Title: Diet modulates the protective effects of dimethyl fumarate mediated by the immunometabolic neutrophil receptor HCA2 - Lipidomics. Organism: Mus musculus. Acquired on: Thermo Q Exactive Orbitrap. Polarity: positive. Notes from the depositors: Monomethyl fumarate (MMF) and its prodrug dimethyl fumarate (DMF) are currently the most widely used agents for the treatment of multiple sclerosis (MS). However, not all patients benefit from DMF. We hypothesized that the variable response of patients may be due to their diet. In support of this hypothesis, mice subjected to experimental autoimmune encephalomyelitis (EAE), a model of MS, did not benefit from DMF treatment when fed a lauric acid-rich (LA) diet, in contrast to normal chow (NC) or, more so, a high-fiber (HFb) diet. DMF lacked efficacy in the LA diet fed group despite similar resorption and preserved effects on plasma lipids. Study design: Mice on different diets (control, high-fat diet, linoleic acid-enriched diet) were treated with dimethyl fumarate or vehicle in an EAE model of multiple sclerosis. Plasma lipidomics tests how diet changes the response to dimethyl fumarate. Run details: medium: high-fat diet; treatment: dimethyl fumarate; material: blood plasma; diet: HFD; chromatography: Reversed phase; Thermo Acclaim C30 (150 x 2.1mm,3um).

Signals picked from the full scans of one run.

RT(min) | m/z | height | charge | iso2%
14.42 | 912.606 | 4.2e5 | 1 | -
14.42 | 1099.902 | 4.1e5 | 1 | 48
14.42 | 962.543 | 3.8e5 | - | -
14.42 | 744.591 | 3.4e5 | 1 | -
14.42 | 704.556 | 3.0e5 | - | -
14.42 | 712.489 | 2.9e5 | - | -
14.42 | 401.341 | 2.5e5 | - | -
14.42 | 1030.532 | 2.4e5 | - | -
14.42 | 607.390 | 1.7e5 | - | -
14.42 | 691.509 | 1.7e5 | - | -
14.47 | 748.621 | 5.7e6 | 1 | 15
14.47 | 591.495 | 1.5e6 | 1 | -
14.47 | 663.453 | 9.9e5 | 1 | 12
14.47 | 548.469 | 9.0e5 | 1 | -
14.47 | 957.627 | 5.1e5 | 1 | -
14.47 | 756.590 | 4.3e5 | - | -
14.47 | 1025.615 | 4.2e5 | 1 | -
14.47 | 1093.601 | 4.0e5 | - | -
14.47 | 576.536 | 3.6e5 | 1 | -
14.47 | 475.378 | 3.6e5 | - | -
14.47 | 1121.963 | 2.5e5 | - | -
14.47 | 338.341 | 1.7e5 | - | -
14.52 | 986.721 | 9.4e6 | 1 | 24
14.52 | 821.650 | 5.2e6 | - | -
14.52 | 792.632 | 1.5e6 | 1 | -
14.52 | 640.624 | 1.1e6 | 1 | -
14.52 | 1008.702 | 8.8e5 | 1 | 22
14.52 | 752.640 | 7.9e5 | 1 | -
14.52 | 890.642 | 6.1e5 | - | -
14.52 | 770.649 | 5.4e5 | 1 | -
14.52 | 1031.689 | 3.7e5 | - | -
14.52 | 622.611 | 2.9e5 | - | -
14.52 | 590.587 | 2.8e5 | - | -
14.52 | 768.554 | 2.2e5 | - | -
14.52 | 775.936 | 2.0e5 | - | -
14.52 | 1472.920 | 1.8e5 | 1 | -
14.56 | 577.518 | 3.6e6 | 1 | 9
14.56 | 612.556 | 2.2e6 | 1 | -
14.56 | 730.574 | 1.6e6 | 1 | -
14.56 | 1147.982 | 1.2e6 | 1 | 31
14.56 | 662.572 | 1.2e6 | 1 | -
14.56 | 627.534 | 6.7e5 | - | -
14.56 | 854.660 | 4.3e5 | 1 | -
14.56 | 752.558 | 3.8e5 | 1 | -
14.56 | 313.273 | 2.5e5 | - | -
14.56 | 774.541 | 2.4e5 | - | -
14.56 | 685.498 | 2.4e5 | 1 | -
14.56 | 693.544 | 2.0e5 | - | -
14.56 | 834.642 | 1.6e5 | - | -
14.61 | 806.605 | 7.8e6 | 1 | -
14.61 | 667.527 | 4.7e6 | 1 | 11
14.61 | 828.588 | 1.5e6 | 1 | -
14.61 | 850.571 | 9.5e5 | - | -
14.61 | 665.587 | 9.3e5 | 1 | -
14.61 | 339.289 | 7.6e5 | - | -
14.61 | 918.558 | 4.2e5 | - | -
14.61 | 972.734 | 3.6e5 | 1 | -
14.61 | 816.612 | 3.5e5 | - | -
14.61 | 838.592 | 3.5e5 | 1 | -
14.61 | 994.718 | 2.6e5 | 1 | -
14.65 | 603.534 | 5.0e6 | 1 | -
14.65 | 638.572 | 4.1e6 | 1 | 14
14.71 | 774.636 | 9.6e6 | 1 | 13
14.71 | 850.667 | 9.5e6 | 1 | 14
14.71 | 872.650 | 2.3e6 | 1 | -
14.71 | 796.618 | 2.0e6 | 1 | -
14.71 | 794.641 | 1.4e6 | - | -
14.71 | 1107.616 | 9.2e5 | - | -
14.71 | 770.603 | 7.8e5 | - | -
14.71 | 893.680 | 4.2e5 | - | -
14.75 | 846.632 | 7.3e6 | 1 | -
14.75 | 971.639 | 2.5e6 | 1 | -
14.75 | 798.636 | 2.3e6 | - | -
14.75 | 802.572 | 2.0e6 | 1 | -
14.75 | 1309.990 | 1.9e6 | 2 | -
14.75 | 1039.627 | 1.7e6 | 1 | -
14.75 | 1272.487 | 9.9e5 | - | -
14.75 | 893.622 | 9.0e5 | - | -
14.75 | 914.619 | 6.5e5 | - | -
14.75 | 829.680 | 2.8e5 | - | -
14.80 | 1648.843 | 5.7e6 | 1 | -
14.80 | 1716.327 | 4.4e6 | 1 | 64
14.80 | 1275.997 | 4.3e6 | 2 | -
14.80 | 851.636 | 3.4e6 | 1 | 23
14.80 | 1682.835 | 3.2e6 | - | -
14.80 | 1593.264 | 3.1e6 | 1 | 66
14.80 | 1637.328 | 2.9e6 | 1 | 72
14.80 | 836.165 | 2.9e6 | 1 | -
14.80 | 1659.309 | 2.7e6 | 1 | 86
14.80 | 1231.514 | 2.0e6 | - | -
14.80 | 1643.282 | 1.8e6 | 1 | -
14.80 | 828.642 | 1.8e6 | 1 | -
14.80 | 1615.247 | 1.5e6 | 1 | 68
14.80 | 795.674 | 1.4e6 | 1 | -
14.80 | 1232.014 | 1.3e6 | - | -
14.80 | 815.768 | 1.0e6 | - | -
14.80 | 1343.984 | 1.0e6 | 2 | -
14.80 | 917.667 | 9.0e5 | 1 | -
14.80 | 1285.495 | 8.3e5 | - | -
14.80 | 1632.295 | 8.0e5 | 1 | -
